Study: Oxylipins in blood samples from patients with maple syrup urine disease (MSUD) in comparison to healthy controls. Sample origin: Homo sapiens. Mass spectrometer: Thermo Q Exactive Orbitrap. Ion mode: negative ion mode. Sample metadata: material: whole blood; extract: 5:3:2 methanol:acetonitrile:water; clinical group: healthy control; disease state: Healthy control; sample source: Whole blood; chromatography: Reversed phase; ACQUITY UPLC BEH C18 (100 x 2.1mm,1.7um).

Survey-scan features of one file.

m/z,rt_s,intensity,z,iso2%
214.048,43,7.4e5,-,-
149.044,43,6.8e5,-,-
195.050,43,8.2e6,-,-
191.055,43,7.5e5,-,-
134.893,43,1.8e7,-,-
136.890,43,6.1e6,-,-
135.894,43,2.0e6,1,35
165.039,43,9.8e5,-,-
277.033,43,7.7e5,-,-
197.031,43,7.3e5,-,-
306.077,44,9.3e6,-,-
611.145,44,3.6e6,1,-
177.040,44,9.8e5,-,-
196.054,44,5.7e5,-,-
116.927,44,3.3e6,-,-
132.029,44,2.3e6,-,-
118.898,44,2.3e6,-,-
150.888,44,2.0e6,-,-
346.056,44,1.8e6,1,-
290.088,44,1.1e6,-,-
144.869,44,7.1e5,-,-
348.998,44,6.2e5,-,-
152.886,44,6.1e5,-,-
146.866,45,6.1e5,-,-
120.895,45,5.9e5,-,-
229.012,45,7.6e5,-,-
203.067,45,5.6e5,-,-
291.083,46,1.5e8,1,2
343.995,46,4.3e7,1,-
347.040,46,2.6e7,1,2
348.001,46,4.8e6,1,2
352.997,46,3.7e6,-,-
135.029,46,3.3e6,-,-
215.067,46,2.6e6,-,-
184.985,46,2.4e6,-,-
168.990,46,2.4e6,-,-
354.994,46,1.8e6,1,-
259.022,46,1.8e6,1,13
302.908,46,1.4e6,-,-
132.945,46,1.1e6,-,-
307.080,46,1.1e6,-,-
558.064,46,1.0e6,1,-
233.078,46,8.9e5,1,-
207.014,46,8.0e5,-,-
338.067,46,6.1e5,-,-
411.043,46,5.9e5,-,-
261.073,46,5.6e5,-,-
427.014,46,5.6e5,-,-
176.935,46,5.6e5,-,-
247.093,46,8.5e5,1,-
273.073,46,8.1e5,-,-
360.971,46,5.6e5,-,-
445.018,46,6.8e5,-,-
338.989,47,1.8e7,1,-
426.022,47,6.6e6,-,-
197.807,47,3.7e6,1,48
369.006,47,2.9e6,1,-
342.000,47,2.6e6,-,-
356.992,47,1.3e6,-,-
389.061,47,1.2e6,-,-
565.048,47,8.8e5,1,-
376.945,47,8.6e5,-,-
134.046,47,8.1e5,-,-
461.082,47,5.4e5,1,-
195.810,47,2.7e6,1,-
505.988,47,1.1e6,1,-
266.956,47,6.3e5,-,-
308.978,47,5.6e5,-,-
639.131,47,5.5e5,1,-
264.952,48,3.1e7,1,-
166.974,48,4.0e6,1,-
427.027,48,5.5e5,-,-
389.051,48,1.5e6,1,-
100.998,51,7.0e5,-,-
119.034,52,6.8e5,-,-
128.034,52,7.3e6,1,-
306.077,52,4.3e6,1,4
117.018,52,2.5e6,-,-
187.041,52,1.2e6,1,-
147.029,52,1.1e6,-,-
115.002,52,8.8e5,-,-
180.066,52,8.1e5,-,-
340.117,52,8.0e5,-,-
420.145,52,7.7e5,1,-
290.088,52,6.4e5,-,-
130.050,52,6.3e5,-,-
131.034,52,5.9e5,-,-
165.041,52,5.8e5,-,-
293.115,52,5.8e5,-,-
390.134,52,5.6e5,-,-
291.084,52,4.6e7,1,2
343.995,52,3.7e7,-,-
347.040,52,1.4e7,1,-
164.071,52,1.0e7,1,-
203.082,52,6.9e6,1,-
103.039,52,5.1e6,1,-
611.145,52,5.1e6,1,10
191.019,52,3.3e6,1,-
130.086,52,3.0e6,1,-
201.037,52,1.2e6,-,-
